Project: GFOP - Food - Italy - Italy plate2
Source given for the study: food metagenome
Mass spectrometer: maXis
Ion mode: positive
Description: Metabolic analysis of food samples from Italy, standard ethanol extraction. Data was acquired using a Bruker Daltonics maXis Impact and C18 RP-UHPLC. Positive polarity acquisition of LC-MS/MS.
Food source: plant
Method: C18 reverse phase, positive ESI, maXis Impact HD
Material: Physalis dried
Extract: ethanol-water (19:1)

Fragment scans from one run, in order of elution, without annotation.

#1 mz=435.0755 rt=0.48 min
(229.0322 100), (230.0389 11), (252.1233 7), (273.0949 18), (319.1048 3)

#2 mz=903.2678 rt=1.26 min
(343.0824 6), (441.1475 13), (442.1459 4), (463.1252 100), (464.1302 25), (465.1263 6)

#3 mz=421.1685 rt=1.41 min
(151.0397 13), (259.1190 4), (421.1691 100)

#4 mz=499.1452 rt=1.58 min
(144.0776 4), (367.0984 12), (499.1415 100)

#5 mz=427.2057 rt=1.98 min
(127.0408 4), (135.0869 5), (145.0285 22), (167.1216 6), (177.0545 100), (178.0576 14), (229.1292 5), (343.1630 15), (344.1667 5), (373.1758 6)

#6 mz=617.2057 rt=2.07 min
(289.9441 8), (331.9556 12), (349.0886 10), (351.9601 9), (373.9626 7), (393.9709 23), (413.9757 21), (415.9719 17), (455.9859 17), (475.9921 24), (477.9893 44), (540.0046 100), (558.0176 37), (617.2065 86)

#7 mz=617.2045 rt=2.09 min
(289.9423 4), (331.9534 7), (349.0909 15), (351.9600 6), (353.9565 3), (393.9724 11), (413.9782 7), (415.9732 9), (455.9872 13), (475.9973 13), (477.9881 24), (540.0067 65), (558.0160 16), (617.2060 100)

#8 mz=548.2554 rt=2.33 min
(85.0294 25), (97.0269 27), (115.0411 25), (127.0407 67), (133.0499 75), (145.0505 100), (163.0588 18), (223.0659 13), (228.0795 40), (241.0710 16), (259.0802 20), (285.0894 29), (295.0924 12), (421.1689 13)

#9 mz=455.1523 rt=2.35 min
(85.0326 5), (97.0292 9), (115.0399 9), (127.0397 6), (133.0499 15), (145.0501 14), (163.0610 7), (455.1545 100)

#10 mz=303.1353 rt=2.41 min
(182.0865 5), (195.0929 100), (196.0961 19), (206.0863 4), (207.0918 14), (208.0959 5), (209.1083 6), (224.0946 5), (225.1111 4), (267.1106 4), (285.1221 33), (286.1237 8), (303.1379 6)

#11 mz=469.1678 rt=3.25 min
(222.1128 6), (335.1114 9), (337.1286 8), (454.2318 4), (467.1546 47), (469.1693 100)

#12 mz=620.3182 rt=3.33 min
(289.9421 6), (331.9537 10), (351.9609 8), (393.9711 19), (413.9776 14), (415.9729 15), (455.9859 18), (474.2573 8), (475.9933 22), (477.9898 40), (540.0060 100), (541.0068 12), (558.0161 35), (620.3170 7)

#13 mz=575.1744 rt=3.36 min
(115.0368 5), (145.0472 9), (165.0548 7), (351.1048 7), (365.1237 5), (413.1204 22), (414.1209 5), (573.2472 4), (573.2903 4), (575.1736 100)

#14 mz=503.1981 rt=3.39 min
(137.0612 100), (175.0739 16), (187.0768 39), (201.0904 32), (217.0849 37), (219.0803 16), (263.1112 16), (279.1026 17), (291.1006 20), (292.1078 15), (296.1048 19), (311.1284 29), (323.1303 23), (371.1668 32)

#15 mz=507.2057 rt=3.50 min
(212.1250 3), (230.1379 5), (232.1176 4), (273.0943 15), (345.1506 5), (365.1036 4), (468.2766 5), (469.2702 3), (504.2137 4), (505.1849 16), (507.2049 100)

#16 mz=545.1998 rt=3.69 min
(120.0803 2), (202.1082 2), (219.1050 2), (220.1044 3), (269.1533 3), (543.1885 3), (543.2410 13), (545.1998 100)

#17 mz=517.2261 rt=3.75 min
(87.0437 4), (127.0389 4), (137.0637 3), (205.1265 5), (363.0885 6), (365.1082 47), (366.1061 7), (367.1135 4), (517.2249 100)

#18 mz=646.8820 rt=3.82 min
(130.0478 6), (147.0746 20), (173.1299 14), (201.1238 6), (216.0974 4), (226.1587 17), (227.1040 8), (244.1303 100), (245.1341 15), (345.1515 6), (369.2429 6), (535.3468 4), (634.4406 5), (644.0124 7)

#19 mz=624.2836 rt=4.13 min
(477.9891 4), (540.0053 10), (558.0169 4), (622.0291 100)

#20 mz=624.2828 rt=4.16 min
(477.9899 5), (540.0063 11), (558.0169 4), (622.0290 100)

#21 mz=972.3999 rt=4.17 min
(208.0612 48), (238.0711 84), (256.0817 42), (274.0923 100), (663.2922 67), (664.2983 23), (870.3471 42), (871.3504 24), (900.3584 54), (901.3583 27), (918.3679 29), (936.3755 40), (954.3881 42), (972.3990 64)

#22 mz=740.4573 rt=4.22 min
(719.3208 1), (740.4582 100)

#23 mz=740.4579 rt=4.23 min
(719.3189 1), (740.4581 100)

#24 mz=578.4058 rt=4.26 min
(325.0864 2), (578.4054 100)

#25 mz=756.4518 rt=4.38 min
(85.0292 3), (145.0518 2), (271.2033 4), (289.2147 6), (290.2177 3), (432.3472 5), (738.4443 4), (756.4532 100)

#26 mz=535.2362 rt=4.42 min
(123.0821 30), (125.0976 9), (169.0857 36), (245.1519 12), (281.1527 10), (282.1597 9), (299.1665 17), (313.1250 11), (331.1396 22), (349.1473 43), (350.1521 13), (367.1565 100), (368.1642 12), (535.2351 17)

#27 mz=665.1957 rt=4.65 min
(108.0449 11), (124.0897 7), (156.0130 56), (201.0788 8), (204.0468 11), (232.1086 20), (264.0367 7), (279.0923 41), (280.0938 10), (305.1411 13), (369.1013 9), (387.1137 100), (388.1170 21), (622.0274 6)

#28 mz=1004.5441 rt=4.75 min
(227.1025 27), (245.1281 11), (326.1723 32), (471.2241 17), (491.2502 100), (492.2536 29), (514.3022 16), (570.2919 21), (735.3707 85), (736.3735 39), (806.4102 25), (807.4123 14), (839.4659 15), (1004.5433 67)

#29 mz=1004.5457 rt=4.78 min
(217.1345 19), (227.1039 30), (245.1311 19), (326.1718 42), (471.2228 17), (491.2509 100), (492.2538 22), (514.3016 16), (570.2953 17), (735.3719 81), (736.3736 39), (806.4075 26), (807.4055 15), (1004.5433 62)

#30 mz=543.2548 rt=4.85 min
(525.2466 14), (526.2468 4), (541.2223 90), (543.2560 100)

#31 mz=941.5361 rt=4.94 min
(136.0762 42), (169.1338 18), (181.0972 24), (197.1275 20), (275.1017 17), (292.1305 100), (293.1313 15), (421.1735 61), (422.1749 16), (441.3066 27), (615.8699 20), (730.9598 19), (731.4517 18), (941.5342 67)

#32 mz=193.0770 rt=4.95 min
(95.0616 100), (96.0680 80), (107.0580 17), (123.0806 62), (135.0453 33), (138.0718 19), (183.0798 48)

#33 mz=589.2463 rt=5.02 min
(269.0998 4), (287.1109 97), (288.1145 5), (325.1272 11), (326.1307 3), (343.1376 20), (344.1410 4), (589.2469 100)

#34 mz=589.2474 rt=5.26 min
(237.0751 7), (269.1014 5), (273.0948 8), (287.1104 69), (288.1137 8), (325.1263 7), (343.1368 19), (344.1413 3), (501.1913 2), (589.2466 100)

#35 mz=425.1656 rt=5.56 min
(124.0872 45), (186.0371 16), (195.1057 59), (196.1140 37), (204.0443 71), (224.1084 100), (238.1235 15), (239.1304 38), (240.1366 27), (254.1186 51), (255.0886 34), (270.1132 99), (271.1188 15), (425.1645 42)

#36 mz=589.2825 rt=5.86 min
(273.0953 11), (339.1779 5), (357.1894 100), (358.1902 14), (589.2838 86)

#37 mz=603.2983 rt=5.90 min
(167.0316 3), (269.1011 11), (270.1040 1), (287.1110 10), (288.1134 2), (357.1882 11), (358.1917 1), (603.2986 100)

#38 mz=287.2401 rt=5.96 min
(70.0674 16), (88.0778 25), (106.0869 100), (270.2809 16)

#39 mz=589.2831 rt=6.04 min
(185.0429 10), (427.2312 100), (428.2347 27), (429.2360 4), (589.2830 47)

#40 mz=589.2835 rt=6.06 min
(185.0421 11), (427.2317 100), (428.2339 17), (429.2372 4), (589.2822 45)

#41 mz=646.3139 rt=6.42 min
(167.0313 4), (255.0858 15), (256.0850 4), (269.1019 8), (273.0949 20), (287.1105 6), (399.1988 25), (413.2144 46), (414.2148 6), (487.1792 6), (646.3115 100)

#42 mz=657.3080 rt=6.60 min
(167.0337 3), (267.0847 17), (285.0923 10), (413.2152 18), (414.1904 3), (439.2269 4), (457.2331 3), (495.2578 3), (499.1748 3), (657.3087 100)

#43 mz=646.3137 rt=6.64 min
(185.0433 4), (395.2036 12), (483.2575 100), (484.2596 23), (485.2619 6), (646.3111 14)

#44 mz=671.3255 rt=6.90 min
(83.0505 1), (155.1441 1), (167.0319 3), (255.0844 1), (267.0844 15), (268.0887 2), (285.0952 10), (286.0970 1), (427.2308 17), (428.2355 4), (429.2377 1), (499.1779 2), (669.4915 5), (671.3248 100)

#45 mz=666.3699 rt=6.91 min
(83.0506 62), (127.0388 22), (155.1434 58), (167.0320 19), (179.0714 69), (245.1018 84), (267.0850 64), (285.0956 62), (387.2412 12), (427.2301 100), (499.1793 16), (509.2714 14), (663.4435 38), (664.4470 18)

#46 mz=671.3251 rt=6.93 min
(83.0495 3), (155.1406 3), (167.0358 3), (267.0839 16), (285.0930 11), (409.2238 9), (427.2292 21), (428.2289 4), (429.2443 3), (509.2722 60), (510.2786 12), (511.2779 4), (669.4926 15), (671.3242 100)

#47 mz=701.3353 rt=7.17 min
(167.0320 1), (167.0704 4), (233.1049 1), (255.0848 4), (273.0944 1), (325.1268 1), (381.1885 5), (469.2416 29), (470.2455 8), (471.2456 1), (557.2207 1), (613.2834 2), (614.2906 1), (701.3358 100)

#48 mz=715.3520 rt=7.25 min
(167.0310 1), (269.1005 6), (287.1127 5), (325.1276 2), (381.1837 2), (451.2299 2), (469.2412 30), (470.2440 9), (483.2579 2), (571.2352 2), (715.3516 100)

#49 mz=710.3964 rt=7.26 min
(127.0394 34), (127.1107 17), (167.0707 98), (181.0876 42), (215.0903 18), (233.1029 77), (234.1090 24), (247.1166 24), (255.0857 42), (285.1335 31), (287.1043 16), (325.1273 21), (469.2462 76), (483.2607 100)

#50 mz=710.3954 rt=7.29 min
(127.0398 15), (139.0760 12), (141.1263 11), (167.0715 81), (168.0735 9), (197.0825 9), (215.0925 10), (233.1023 46), (255.0822 17), (273.0939 15), (285.1328 8), (395.2033 8), (443.2630 8), (483.2556 100)

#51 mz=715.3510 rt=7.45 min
(167.0319 1), (181.0869 2), (247.1168 1), (269.1004 4), (287.1120 1), (325.1259 1), (381.1908 4), (469.2410 22), (470.2450 5), (483.2576 4), (484.2562 1), (497.2717 2), (627.2994 3), (715.3510 100)

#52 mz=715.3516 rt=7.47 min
(141.1273 1), (167.0318 1), (167.0707 4), (233.1028 1), (255.0848 4), (273.0948 2), (325.1264 1), (395.2041 5), (483.2571 30), (484.2603 7), (485.2639 1), (557.2230 1), (627.3012 3), (715.3510 100)

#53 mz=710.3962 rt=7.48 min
(97.0293 7), (127.0394 8), (139.0762 13), (141.1279 20), (167.0711 100), (168.0739 8), (215.0918 8), (233.1028 62), (234.1057 7), (255.0857 7), (355.2124 11), (395.2041 11), (483.2571 63), (627.2985 8)

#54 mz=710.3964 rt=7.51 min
(97.0284 10), (127.0390 7), (139.0763 10), (141.1295 26), (167.0712 100), (168.0751 11), (215.0918 6), (233.1035 67), (234.1063 7), (255.0825 12), (395.2044 14), (469.2381 5), (483.2564 84), (627.3022 6)

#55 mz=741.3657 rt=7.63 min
(167.0297 3), (255.0845 6), (273.0918 6), (337.1246 4), (491.2620 2), (509.2724 36), (510.2836 10), (739.3440 4), (741.3668 100)

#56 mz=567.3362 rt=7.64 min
(124.0871 20), (204.0487 8), (212.1457 8), (230.1559 29), (231.1620 44), (232.1622 8), (276.1049 15), (312.2304 9), (379.2857 14), (380.2955 18), (382.3185 11), (408.2376 15), (499.2719 13), (567.3373 100)

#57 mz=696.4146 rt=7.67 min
(85.0651 25), (97.0298 18), (127.0389 16), (167.0318 9), (181.0866 100), (183.1755 33), (247.1175 58), (248.1211 11), (269.1010 27), (287.1110 35), (415.2692 10), (455.2609 84), (489.2357 10), (501.1917 9)

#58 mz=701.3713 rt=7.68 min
(167.0305 2), (181.0863 1), (247.1192 1), (255.0806 1), (269.0996 11), (287.1091 10), (288.1136 2), (367.2095 1), (455.2618 20), (456.2650 6), (457.2844 1), (469.2781 1), (501.1936 2), (701.3710 100)

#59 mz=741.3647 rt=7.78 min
(167.0714 7), (233.0986 4), (247.1185 3), (269.1002 3), (409.2211 5), (497.2677 10), (509.2703 30), (510.2775 11), (737.5089 3), (738.5061 3), (741.3665 100)

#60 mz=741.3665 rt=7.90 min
(167.0328 2), (179.0717 2), (267.0850 8), (268.0865 2), (285.0953 2), (325.1258 2), (409.2237 3), (441.2451 6), (497.2719 23), (498.2755 6), (511.2891 1), (569.2203 2), (653.3127 2), (741.3664 100)
